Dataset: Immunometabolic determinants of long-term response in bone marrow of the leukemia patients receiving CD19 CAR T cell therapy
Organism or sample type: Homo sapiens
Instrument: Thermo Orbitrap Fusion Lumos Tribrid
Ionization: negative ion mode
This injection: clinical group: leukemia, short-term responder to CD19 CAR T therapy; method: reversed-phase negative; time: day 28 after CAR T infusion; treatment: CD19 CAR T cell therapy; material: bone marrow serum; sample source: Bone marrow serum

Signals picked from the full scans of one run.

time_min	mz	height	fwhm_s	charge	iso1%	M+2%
2.25	227.9050	5.8e5	5	-	-	-
2.25	210.9727	5.2e5	5	-	-	-
2.25	229.9020	3.9e5	4	-	-	-
2.25	171.0276	2.7e5	4	-	-	-
2.25	237.9337	1.8e5	4	-	-	-
2.26	247.9626	4.7e5	4	-	-	-
2.29	190.8885	1.8e5	233	-	-	-
2.30	352.8540	2.0e5	117	-	-	-
2.39	229.8744	2.2e5	120	-	-	-
2.50	207.9312	7.9e5	138	-	-	-
2.56	121.0444	3.6e5	4	-	-	-
2.58	103.0401	4.4e5	3	1	6	-
2.60	210.9727	1.2e6	6	1	5	7
2.60	171.0276	8.4e5	6	1	6	-
2.60	284.9731	4.7e5	5	1	8	13
2.60	247.9626	4.0e5	6	-	-	-
2.60	227.9051	3.7e5	6	-	-	-
2.60	160.9988	2.7e5	5	-	-	-
2.60	271.9994	2.7e5	4	1	12	-
2.60	232.9981	2.7e5	5	-	-	-
2.60	259.9988	2.5e5	4	-	-	-
2.60	229.9020	2.4e5	6	-	-	-
2.60	258.9739	2.1e5	5	-	-	-
2.61	297.0097	3.4e5	4	1	11	-
2.61	229.0694	3.1e5	4	-	-	-
2.61	185.9627	2.6e5	6	-	-	-
2.61	202.9648	2.0e5	5	-	-	-
2.63	121.0444	3.4e5	9	-	-	-
2.63	145.9309	7.1e5	274	-	-	-
2.76	335.0612	4.7e5	5	1	12	-
2.76	375.0064	2.9e5	5	1	19	-
2.76	411.9965	2.0e5	5	1	44	-
2.78	121.0444	3.2e5	11	-	-	-
2.83	383.8516	1.7e5	117	-	-	-
2.84	205.8398	7.8e5	73	-	-	-
2.95	121.0444	3.3e5	8	-	-	-
3.03	181.0368	2.7e5	5	-	-	-
3.10	129.0194	2.3e5	9	-	-	-
3.11	315.8642	4.4e5	121	-	-	-
3.12	121.0444	3.1e5	25	-	-	-
3.24	204.9812	1.8e5	8	-	-	-
3.26	131.0350	5.0e5	6	1	6	-
3.49	334.9116	2.3e5	90	1	11	-
3.58	121.0445	3.2e5	18	-	-	-
3.78	165.0418	4.1e5	7	1	8	-
3.78	170.8334	1.9e5	137	-	-	-
3.84	121.0444	3.1e5	11	-	-	-
3.84	365.1356	1.8e5	7	1	24	-
4.00	268.9783	3.0e5	10	1	7	-
4.00	183.0275	2.2e5	11	-	-	-
4.12	117.0557	3.1e5	8	-	-	-
4.15	164.0717	9.2e5	7	-	-	-
4.15	233.0626	5.8e5	9	1	11	-
4.15	429.0723	3.1e5	5	-	-	-
4.15	294.0298	2.3e5	8	-	-	-
4.15	272.0044	2.3e5	9	-	-	-
4.15	310.0007	2.2e5	9	-	-	-
4.15	385.9977	1.8e5	10	-	-	-
4.16	438.0875	7.7e5	5	-	-	-
4.16	439.0905	7.3e5	5	1	21	7
4.16	293.0142	5.4e5	8	-	-	-
4.16	430.0771	4.2e5	5	-	-	-
4.16	311.0056	4.1e5	10	1	11	13
4.16	291.0185	4.0e5	8	1	15	-
4.16	295.0332	3.5e5	9	1	10	-
4.16	232.0592	3.3e5	9	-	-	-
4.16	317.0174	3.3e5	8	-	-	-
4.16	387.0008	2.9e5	10	1	16	-
4.16	431.0820	2.5e5	6	1	29	22
4.16	367.9925	2.3e5	9	-	-	-
4.16	308.9847	2.2e5	9	-	-	-
4.16	290.0152	2.1e5	9	-	-	-
4.16	316.0149	2.0e5	9	-	-	-
4.16	437.0843	1.8e5	6	-	-	-
4.16	506.0747	1.8e5	6	-	-	-
4.16	507.0776	1.7e5	6	1	25	-
4.17	368.9956	4.0e5	9	1	18	12
4.17	273.0077	3.8e5	9	1	12	-
4.17	292.0109	3.0e5	9	-	-	-
4.17	121.0445	3.2e5	28	-	-	-
4.29	283.0684	5.9e5	11	1	11	-
4.29	165.0418	4.8e5	10	1	6	-
4.33	199.8050	2.4e5	77	-	-	-
4.39	215.8685	3.8e5	89	-	-	-
4.39	222.9198	1.7e5	91	-	-	-
4.40	217.8656	2.5e5	89	-	-	-
4.49	121.0444	2.8e5	4	-	-	-
4.55	116.9473	2.4e5	232	-	-	-
4.59	205.8398	5.2e5	86	-	-	-
4.59	207.8368	4.9e5	86	-	-	-
4.59	315.8642	4.1e5	92	-	-	-
4.59	144.9424	3.3e5	219	-	-	-
4.59	344.8669	2.0e5	91	-	-	-
4.59	125.8732	2.0e5	91	-	-	-
4.63	171.9412	2.7e5	220	-	-	-
4.79	278.8742	4.4e5	91	-	-	-
4.87	199.9364	6.9e5	220	1	23	-
4.88	196.9413	1.1e6	219	1	3	-
4.88	197.9403	1.0e6	256	-	-	-
4.88	248.9189	7.9e5	93	-	-	-
4.89	168.9463	1.7e5	94	-	-	-
4.90	142.9466	5.6e5	220	-	-	-
4.92	121.0445	2.9e5	8	-	-	-
4.95	200.9332	7.5e5	220	-	-	-
4.95	196.9573	1.9e5	91	-	-	-
4.95	352.8748	2.6e5	90	1	19	-
4.98	204.9812	3.4e5	13	-	-	-
5.05	114.9517	9.2e5	233	-	-	-
5.05	197.8082	5.8e5	65	-	-	-
5.05	195.8112	4.3e5	64	-	-	-
5.05	190.9047	2.5e5	91	-	-	-
5.05	266.9238	2.0e5	92	-	-	-
5.06	154.9466	3.7e5	257	-	-	-
5.09	283.0685	3.5e5	3	1	10	-
5.09	121.0445	3.2e5	9	-	-	-
5.12	587.1267	1.9e5	2	-	-	-
5.12	275.9629	1.7e5	4	-	-	-
5.13	236.0178	1.8e5	4	-	-	-
5.14	132.8679	1.7e5	90	-	-	-
5.17	293.1146	2.2e5	3	1	15	-
5.20	202.9133	4.9e5	93	-	-	-
5.20	451.1479	1.7e5	2	-	-	-
5.26	334.9116	2.8e5	90	1	12	-
5.26	220.9240	2.0e5	92	-	-	-
5.28	611.1381	1.7e5	3	-	-	-
5.29	160.8422	7.2e5	92	-	-	-
5.29	162.8392	6.7e5	92	-	-	-
5.29	309.1096	3.6e5	3	1	12	-
5.31	301.0568	8.2e5	3	1	13	-
5.31	627.1331	2.2e5	3	-	-	-
5.33	121.0445	3.4e5	9	-	-	-
5.33	131.0350	2.8e5	7	-	-	-
5.39	329.0882	7.1e5	3	1	15	-
5.41	428.0773	4.2e5	3	1	23	-
5.42	343.0672	8.0e5	3	1	16	-
5.42	331.1414	2.1e5	3	-	-	-
5.43	287.0774	6.5e5	3	1	12	-
5.43	117.0557	2.9e5	4	-	-	-
5.43	195.0525	2.5e5	2	-	-	-
5.43	224.9885	1.9e5	3	-	-	-
5.48	279.0986	1.8e5	3	-	-	-
5.48	194.0460	1.8e5	3	-	-	-
5.50	170.8710	1.7e5	92	-	-	-
5.50	230.0130	2.7e5	4	-	-	-
5.50	328.8947	2.5e5	92	-	-	-
5.52	225.0882	5.8e5	3	-	-	-
5.55	229.8744	1.8e5	91	-	-	-
5.56	218.1035	2.3e5	2	-	-	-
5.57	382.1005	5.0e5	3	1	17	-
5.58	233.0127	7.6e5	3	1	8	-
5.58	219.8456	3.2e5	89	-	-	-
5.58	310.1161	2.3e5	2	-	-	-
5.58	121.0445	3.3e5	5	-	-	-
5.61	206.9969	6.3e5	4	1	6	5
5.62	221.8426	2.1e5	89	-	-	-
5.64	451.1476	5.8e5	3	1	20	-
5.65	255.8223	3.7e5	88	-	-	-
5.65	513.1954	3.1e5	2	-	-	-
5.65	278.1146	2.5e5	2	-	-	-
5.65	164.8362	2.1e5	92	-	-	-
5.66	257.8193	3.5e5	88	-	-	-
5.67	170.8334	2.0e5	92	-	-	-
5.67	147.0663	1.7e5	3	-	-	-
5.70	693.8017	3.4e5	2	2	75	-
5.70	218.9969	3.1e5	4	-	-	-
5.71	121.0444	3.4e5	5	-	-	-
5.72	257.1008	8.7e5	3	1	11	-
5.72	325.0411	7.1e5	3	1	14	-
5.72	298.9890	6.1e5	3	1	11	5
5.72	288.0303	4.9e5	2	-	-	-
5.72	261.9781	4.9e5	3	-	-	-
5.72	247.0137	4.7e5	3	-	-	-
5.72	175.0144	3.7e5	3	-	-	-
5.72	216.9805	3.0e5	3	-	-	-
5.72	272.9895	2.8e5	3	-	-	-
5.72	300.0309	2.3e5	3	-	-	-
5.72	241.9207	2.3e5	4	-	-	-
5.72	299.0419	2.0e5	3	-	-	-
5.72	302.9660	2.0e5	3	-	-	-
5.72	233.0248	2.0e5	3	-	-	-
5.72	319.0714	1.8e5	2	-	-	-
5.72	375.0235	1.7e5	2	-	-	-
5.73	199.9782	2.5e5	4	-	-	-
5.74	309.0453	2.0e5	2	-	-	-
5.75	383.0727	2.9e5	3	1	23	32
5.75	343.1276	3.1e5	3	-	-	-
5.75	149.0278	2.4e5	3	-	-	-
5.75	411.0679	1.7e5	3	-	-	-
5.76	501.6324	1.1e6	2	2	41	-
5.76	116.0505	1.1e6	2	-	-	-
5.76	261.0410	1.0e6	2	1	11	33
5.76	655.2267	8.0e5	2	-	-	-
5.76	145.0506	7.4e5	3	-	-	-
5.76	331.0217	6.4e5	3	1	16	-
5.76	349.0126	6.3e5	3	1	13	22
5.76	333.0405	6.2e5	3	1	13	-
5.76	710.1793	5.5e5	2	-	-	-
5.76	142.0661	5.4e5	2	-	-	-
5.76	583.0926	5.4e5	2	1	33	-
5.76	348.0050	5.3e5	3	-	-	-
